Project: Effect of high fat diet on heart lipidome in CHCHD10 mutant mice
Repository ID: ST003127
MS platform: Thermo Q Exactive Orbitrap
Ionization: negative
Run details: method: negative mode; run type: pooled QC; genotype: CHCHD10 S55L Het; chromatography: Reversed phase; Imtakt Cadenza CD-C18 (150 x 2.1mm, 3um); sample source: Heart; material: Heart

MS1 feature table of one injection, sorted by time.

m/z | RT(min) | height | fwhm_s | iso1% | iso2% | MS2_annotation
746.458 | 17.65 | 1.7e6 | 11 | 50 | - |
597.484 | 17.65 | 1.3e6 | 11 | 41 | - |
746.513 | 17.68 | 3.7e8 | 12 | 49 | 13 |
1494.032 | 17.68 | 1.2e7 | 9 | 92 | 56 |
580.495 | 17.68 | 3.8e6 | 11 | 45 | 8 | C35H66NO5-
836.545 | 17.71 | 4.5e7 | 14 | 52 | 14 | PS 40:5, C46H80NO10P [M-H]-
776.522 | 17.71 | 8.5e6 | 11 | 55 | 15 |
1488.043 | 17.71 | 6.9e6 | 11 | 104 | 51 |
1584.062 | 17.71 | 1.2e6 | 11 | 95 | 75 |
809.510 | 17.71 | 1.2e6 | 15 | - | - |
740.524 | 17.73 | 1.1e8 | 12 | 46 | 11 |
1233.783 | 17.73 | 1.5e6 | 11 | 84 | 30 |
808.511 | 17.73 | 1.2e6 | 11 | - | - |
1482.052 | 17.73 | 9.8e5 | 9 | 100 | 56 |
1520.047 | 17.75 | 5.8e6 | 9 | 101 | 56 |
918.587 | 17.75 | 3.1e6 | 11 | 62 | 21 |
1514.056 | 17.75 | 2.6e6 | 9 | 94 | 47 |
772.528 | 17.78 | 1.8e8 | 11 | 51 | 14 | C45H76NO7P [M-H]-
812.545 | 17.78 | 1.4e7 | 14 | 50 | 14 |
1546.062 | 17.78 | 2.9e6 | 8 | 96 | 54 |
840.516 | 17.78 | 2.0e6 | 11 | 55 | 25 | C46H76NNaO9P-
812.581 | 17.81 | 9.7e6 | 11 | 53 | 15 | C44H82NO7P [M+HCOO]-
786.565 | 17.83 | 8.5e6 | 9 | 44 | - | C43H81NO9P-
816.577 | 17.86 | 1.5e7 | 10 | 46 | 21 | PC 35:2, C43H82NO8P [M+HCOO]-
838.596 | 17.86 | 1.2e7 | 9 | 53 | 13 | C46H84NO7P [M+HCOO]-
761.534 | 17.86 | 3.7e6 | 9 | 48 | 10 | PG 35:1, C41H79O10P [M-H]-
842.591 | 17.86 | 1.4e6 | 9 | 47 | - | PC 37:3, C45H84NO8P [M+HCOO]-
854.592 | 17.88 | 2.4e7 | 12 | 53 | 17 | PC 38:4, C46H84NO8P [M+HCOO]-
913.581 | 17.88 | 2.2e7 | 12 | 56 | 18 | PI 40:4, C49H87O13P [M-H]-
1580.104 | 17.88 | 1.3e6 | 9 | 105 | - |
947.582 | 17.91 | 2.1e6 | 16 | - | - |
895.581 | 17.93 | 2.0e6 | 16 | 50 | - |
878.592 | 17.95 | 3.5e8 | 13 | 54 | 17 | PC 40:6, C48H84NO8P [M+HCOO]-
868.564 | 17.95 | 3.9e6 | 13 | 50 | 44 |
819.574 | 17.95 | 1.6e6 | 11 | - | - |
887.565 | 17.96 | 3.0e7 | 13 | 54 | 16 | PI 38:3, C47H85O13P [M-H]-
946.579 | 17.96 | 3.6e6 | 16 | - | - | C50H86NNaO12P-
1598.115 | 17.96 | 1.4e6 | 11 | 87 | - |
1582.117 | 17.96 | 1.4e6 | 14 | 71 | 38 |
799.549 | 17.96 | 1.4e6 | 16 | - | - | PG 38:3, C44H81O10P [M-H]-
764.524 | 17.97 | 4.9e7 | 13 | 48 | 15 | PE 38:5, C43H76NO8P [M-H]-
922.581 | 18.02 | 2.4e6 | 13 | 58 | - |
673.481 | 18.02 | 1.3e6 | 11 | 38 | - | PA 34:1, C37H71O8P [M-H]-
709.552 | 18.04 | 2.0e7 | 10 | 41 | 9 |
775.548 | 18.04 | 5.4e6 | 11 | 32 | 7 |
708.546 | 18.04 | 1.2e6 | 9 | - | - |
790.539 | 18.07 | 4.6e7 | 9 | 51 | 15 |
836.581 | 18.12 | 6.3e6 | 11 | 54 | - |
767.541 | 18.12 | 3.5e6 | 15 | 25 | - |
1556.105 | 18.12 | 1.3e6 | 8 | 82 | - |
788.581 | 18.14 | 3.0e6 | 12 | 44 | - |
790.502 | 18.14 | 2.4e6 | 8 | 48 | 15 |
722.513 | 18.17 | 1.7e8 | 9 | 45 | 12 | C41H73NO7P-
752.523 | 18.17 | 9.7e6 | 9 | 48 | 13 | PE 37:4, C42H76NO8P [M-H]-
1456.074 | 18.17 | 3.6e6 | 8 | 87 | 54 |
894.587 | 18.17 | 3.0e6 | 9 | - | - |
1446.033 | 18.17 | 2.7e6 | 8 | 93 | 44 | C82H147N2O14P2-
814.596 | 18.17 | 1.8e6 | 9 | 46 | - |
778.561 | 18.19 | 1.2e8 | 11 | 45 | 11 |
838.560 | 18.19 | 2.9e7 | 11 | 58 | 16 |
1472.048 | 18.19 | 2.5e6 | 9 | 98 | 56 |
760.529 | 18.19 | 1.7e6 | 11 | - | - | C44H76NO7P [M-H]-
846.547 | 18.19 | 1.6e6 | 9 | 44 | - |
718.539 | 18.19 | 1.4e6 | 8 | 49 | - |
768.533 | 18.19 | 1.3e6 | 6 | 44 | 44 |
748.529 | 18.22 | 1.2e8 | 11 | 47 | 12 |
1482.090 | 18.22 | 4.1e6 | 9 | 95 | 46 |
1512.120 | 18.22 | 1.5e6 | 8 | 88 | - |
1498.064 | 18.22 | 1.1e6 | 9 | 114 | 48 | C86H151N2O14P2-
816.518 | 18.22 | 1.1e6 | 11 | 53 | - |
1508.105 | 18.25 | 4.6e6 | 8 | 73 | 32 |
592.529 | 18.25 | 3.2e6 | 8 | 42 | - |
1538.134 | 18.25 | 3.1e6 | 9 | 135 | 57 |
863.565 | 18.27 | 1.2e7 | 11 | 50 | 15 | PI 36:1, C45H85O13P [M-H]-
565.510 | 18.27 | 2.3e6 | 9 | 43 | 31 |
872.562 | 18.27 | 2.1e6 | 8 | 54 | - |
1279.068 | 18.27 | 1.9e6 | 9 | 74 | 37 |
643.526 | 18.27 | 1.3e6 | 11 | 35 | - |
1479.126 | 18.27 | 9.9e5 | 6 | - | - |
804.576 | 18.30 | 2.6e8 | 12 | 48 | 14 |
775.597 | 18.30 | 6.0e7 | 11 | 50 | 13 | SM 36:1;O2, C41H83N2O6P [M+HCOO]-
575.538 | 18.30 | 5.0e7 | 11 | 37 | 8 |
1564.153 | 18.30 | 5.4e6 | 9 | 100 | 54 |
744.554 | 18.30 | 2.4e6 | 11 | 52 | - |
1535.179 | 18.30 | 2.4e6 | 8 | 101 | 51 |
794.545 | 18.30 | 2.2e6 | 8 | 65 | 57 |
529.532 | 18.30 | 1.7e6 | 12 | 22 | - |
715.571 | 18.30 | 1.5e6 | 12 | 48 | - |
1588.148 | 18.30 | 1.3e6 | 9 | 126 | - |
574.532 | 18.32 | 2.9e6 | 12 | - | - |
1585.194 | 18.32 | 2.9e6 | 9 | 115 | 59 |
1558.120 | 18.32 | 2.1e6 | 9 | 98 | 64 |
553.495 | 18.35 | 1.3e6 | 11 | 26 | - |
854.592 | 18.37 | 6.2e8 | 10 | 52 | 16 | PC 38:4, C46H84NO8P [M+HCOO]-
844.563 | 18.37 | 5.7e6 | 10 | 51 | 42 |
794.573 | 18.37 | 3.8e6 | 7 | 68 | 19 |
922.579 | 18.37 | 3.7e6 | 12 | 55 | 17 | C48H86NNaO12P-
213.651 | 18.37 | 1.5e6 | 10 | - | - |
568.494 | 18.37 | 1.0e6 | 10 | - | - | C34H66NO5-
880.607 | 18.42 | 4.9e7 | 10 | 55 | 18 |
